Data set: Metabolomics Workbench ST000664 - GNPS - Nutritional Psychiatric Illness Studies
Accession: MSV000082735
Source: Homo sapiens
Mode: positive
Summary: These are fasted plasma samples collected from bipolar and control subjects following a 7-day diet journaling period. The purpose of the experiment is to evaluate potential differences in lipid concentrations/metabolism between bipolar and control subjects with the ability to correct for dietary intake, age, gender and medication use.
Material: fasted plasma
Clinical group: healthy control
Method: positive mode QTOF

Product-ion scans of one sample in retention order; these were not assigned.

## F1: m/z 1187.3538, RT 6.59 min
184.0733 12
746.5678 6
747.4957 5
758.5674 18
759.5709 6
772.5801 8
780.5530 4
781.5541 4
782.5650 14
784.5829 100
785.5891 20
806.5641 90
807.5692 16
808.5828 32
809.5876 14
830.5699 4
831.5711 4
1187.3594 31

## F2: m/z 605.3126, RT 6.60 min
117.0100 5
347.1798 2
427.2540 9
428.2550 27
472.2280 2
554.2978 3
570.3307 5
575.3068 36
605.3142 100

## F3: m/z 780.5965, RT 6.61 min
184.0737 59
597.4853 14
721.4745 20
758.5688 100
759.5728 84
760.5748 4

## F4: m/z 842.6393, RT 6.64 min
184.0737 12
784.5840 100
842.6371 14

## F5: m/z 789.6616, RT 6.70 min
184.0735 36
730.4827 19
731.6068 100
772.5809 4
784.5853 5

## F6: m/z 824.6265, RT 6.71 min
184.0737 18
766.5737 100
824.6148 41

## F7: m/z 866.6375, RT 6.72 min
184.0735 10
808.5845 100
866.6368 17

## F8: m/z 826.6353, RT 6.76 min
184.0744 14
768.5900 100
826.6392 17

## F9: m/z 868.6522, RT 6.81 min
184.0735 11
810.6011 100
868.6530 17

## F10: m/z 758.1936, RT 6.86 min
184.0738 100

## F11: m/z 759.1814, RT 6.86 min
184.0737 100
185.0763 11

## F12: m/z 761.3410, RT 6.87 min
125.0002 9
184.0735 100
185.0762 32
759.1459 13

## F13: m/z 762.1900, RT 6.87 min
125.0000 5
184.0734 100
185.0765 30
186.0777 6

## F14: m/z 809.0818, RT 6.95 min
184.0734 100
625.5211 6
749.5148 4
760.5814 7
761.5895 7
782.5679 7
783.5812 4
788.6013 4
789.6155 4
809.0724 5

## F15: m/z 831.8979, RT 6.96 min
184.0734 44
648.5651 6
649.5169 8
772.5617 6
773.5076 5
773.5940 6
810.6022 97
811.6028 100
812.6066 14

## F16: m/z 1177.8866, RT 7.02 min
184.0731 19
748.5966 5
758.5671 15
760.5854 51
761.5858 13
774.6049 5
782.5717 42
783.5726 20
784.5717 5
786.5997 100
787.6010 49
808.5818 68
809.5882 33
810.6053 29
811.5952 4
1177.8737 44

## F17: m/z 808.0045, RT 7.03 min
184.0734 49
185.0769 5
625.5215 5
749.5094 7
786.6006 86
787.6042 100
788.6098 30

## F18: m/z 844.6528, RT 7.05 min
184.0738 12
786.6005 100
844.6525 15

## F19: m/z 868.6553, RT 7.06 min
184.0736 11
810.6026 100
868.6522 17

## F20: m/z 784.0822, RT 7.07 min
184.0732 100
185.0761 4
760.5815 4
762.5903 5
782.5649 4

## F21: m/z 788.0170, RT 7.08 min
125.0001 7
184.0728 100
185.0759 31
785.0768 5

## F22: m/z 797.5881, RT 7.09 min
184.0732 74
185.0766 8
625.5166 12
656.5585 5
749.5087 15
786.5999 100
787.6028 12
788.6080 8
789.6150 6

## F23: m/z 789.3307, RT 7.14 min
184.0735 100
185.0765 35
186.0780 23
774.5983 15
786.5967 17

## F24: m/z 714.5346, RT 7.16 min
293.2852 3
337.2744 49
378.2777 20
441.3214 2
460.2819 3
551.5032 4
573.5226 13
714.5436 100

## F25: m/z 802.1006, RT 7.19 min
184.0740 95
185.0765 8
744.5880 100
774.6011 50
775.6019 16
776.6011 9
786.5975 23
787.6061 16
788.6130 4
794.6105 7
795.6143 6

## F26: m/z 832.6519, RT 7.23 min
184.0726 19
649.5185 13
773.5140 14
774.6011 100
812.6183 5

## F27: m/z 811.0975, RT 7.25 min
184.0738 100
185.0778 4
786.6013 10
787.6052 7
808.5845 12
809.5869 8
811.1027 4

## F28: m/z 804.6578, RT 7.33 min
184.0742 15
746.6058 100
804.6552 18

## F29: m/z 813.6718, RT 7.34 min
125.0006 6
184.0739 100
185.0769 39
811.0077 16

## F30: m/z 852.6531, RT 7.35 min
184.0730 13
794.6050 100
852.6495 31

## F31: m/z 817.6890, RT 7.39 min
184.0727 30
759.6356 100

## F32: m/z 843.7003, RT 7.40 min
184.0723 19
785.6498 100
843.6976 15

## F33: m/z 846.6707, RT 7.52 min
184.0733 11
788.6124 100
846.6630 16

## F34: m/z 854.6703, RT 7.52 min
184.0728 11
796.6177 100
854.6708 18

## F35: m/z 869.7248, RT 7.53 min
184.0728 17
811.6649 100
869.7144 16

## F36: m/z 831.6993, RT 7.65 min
184.0736 34
773.6493 83
831.6927 100

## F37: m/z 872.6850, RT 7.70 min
184.0737 10
814.6312 100
872.6750 29

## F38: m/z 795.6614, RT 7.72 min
184.0735 9
612.5660 58
736.5599 100

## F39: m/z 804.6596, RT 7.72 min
184.0737 42
185.0752 4
385.2774 6
623.6133 6
642.6285 17
663.5655 5
745.4673 9
746.6044 100
746.6719 5
761.5235 5
787.6102 9
795.6289 5
796.6519 5
799.6669 4

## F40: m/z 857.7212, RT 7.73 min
184.0735 16
195.0361 13
799.6644 100
857.7104 14

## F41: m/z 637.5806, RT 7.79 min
337.2741 19
338.2781 21
339.2902 21
340.2930 24
602.5219 100
620.5303 20

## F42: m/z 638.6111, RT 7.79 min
283.2632 9
311.2961 10
337.2735 7
338.2759 12
339.2857 18
340.2919 15
341.2962 10
602.5268 3
603.5240 73
621.5367 15
638.6041 100

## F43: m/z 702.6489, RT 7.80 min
59.0633 34
60.0701 2
184.0757 10
644.5966 5
702.6501 100

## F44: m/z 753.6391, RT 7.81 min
59.0629 16
59.0726 7
295.3145 8
361.2746 30
362.2751 28
392.2883 9
393.2910 13
573.5931 11
612.5605 11
612.5833 6
658.4875 17
694.5209 18
710.4860 18
710.5249 100
735.5564 24
736.6324 12

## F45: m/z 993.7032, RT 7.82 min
184.0735 13
799.6669 100
933.6354 4
993.6917 24

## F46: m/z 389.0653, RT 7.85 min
116.9680 28
195.0356 100
371.0536 19
389.0636 7

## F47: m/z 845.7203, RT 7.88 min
184.0739 19
787.6673 100
845.7205 13

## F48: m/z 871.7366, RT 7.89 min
184.0739 17
813.6833 100
871.7370 13

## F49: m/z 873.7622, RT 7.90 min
184.0735 14
814.6827 13
815.6870 100

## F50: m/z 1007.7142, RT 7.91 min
184.0733 12
813.6835 100
1007.7094 22

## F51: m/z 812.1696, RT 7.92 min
184.0732 100
185.0763 5
264.2695 8
265.2711 4
626.5850 13
627.5816 8
628.5905 9
631.6189 12
652.5992 10
653.6055 9
750.5722 22
751.5779 17
752.5809 13
776.5933 16
777.5948 13
787.6661 54
788.6706 54
793.6736 28
794.6704 5
809.6484 77
810.6536 67
812.1608 27

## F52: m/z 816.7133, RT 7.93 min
184.0737 95
185.0767 31
186.0782 21
654.6406 8
758.5682 100
798.6847 5

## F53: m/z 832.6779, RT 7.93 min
184.0735 14
774.6346 100

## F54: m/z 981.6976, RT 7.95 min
184.0730 13
787.6667 100
981.6924 24

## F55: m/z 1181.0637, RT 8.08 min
313.2727 25
339.2887 21
551.5015 69
569.5104 5
577.5173 66
586.5384 23
595.5272 12
612.5540 100
1181.0559 22

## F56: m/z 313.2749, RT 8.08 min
57.0366 1
57.0764 3
65.0425 2
71.0897 2
83.0870 2
85.1029 2
91.0560 20
93.1007 1
95.0881 4
109.1008 2
149.0248 27
151.8067 1
205.0873 3
239.0750 3
257.2542 3
313.2758 100

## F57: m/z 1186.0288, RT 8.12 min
591.4964 37
617.5106 100
1186.0144 35

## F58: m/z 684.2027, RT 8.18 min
147.0678 1
207.0320 1
221.0857 5
223.0647 1
266.9983 2
281.0509 3
295.1005 2
341.0182 16
355.0721 10
359.0262 2
400.9850 2
429.0863 25
684.2007 100

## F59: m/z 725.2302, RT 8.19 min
59.0634 16
195.0333 12
427.0122 6
542.4772 3
621.0201 5
621.0441 14
642.9416 2
643.5207 46
725.2267 100

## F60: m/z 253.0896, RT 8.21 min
59.0632 44
116.9685 66
134.9787 6
195.0365 100
253.0899 11

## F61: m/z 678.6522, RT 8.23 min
59.0627 14
262.2528 3
383.3180 1
580.5286 3
602.5866 6
620.5767 2
678.6445 100

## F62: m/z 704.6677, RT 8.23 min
59.0633 12
184.0743 8
185.0732 1
262.2617 2
311.2992 1
628.6028 6
669.5966 2
702.3871 1
704.6643 100

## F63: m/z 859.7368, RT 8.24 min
184.0734 16
801.6811 100
859.7328 13
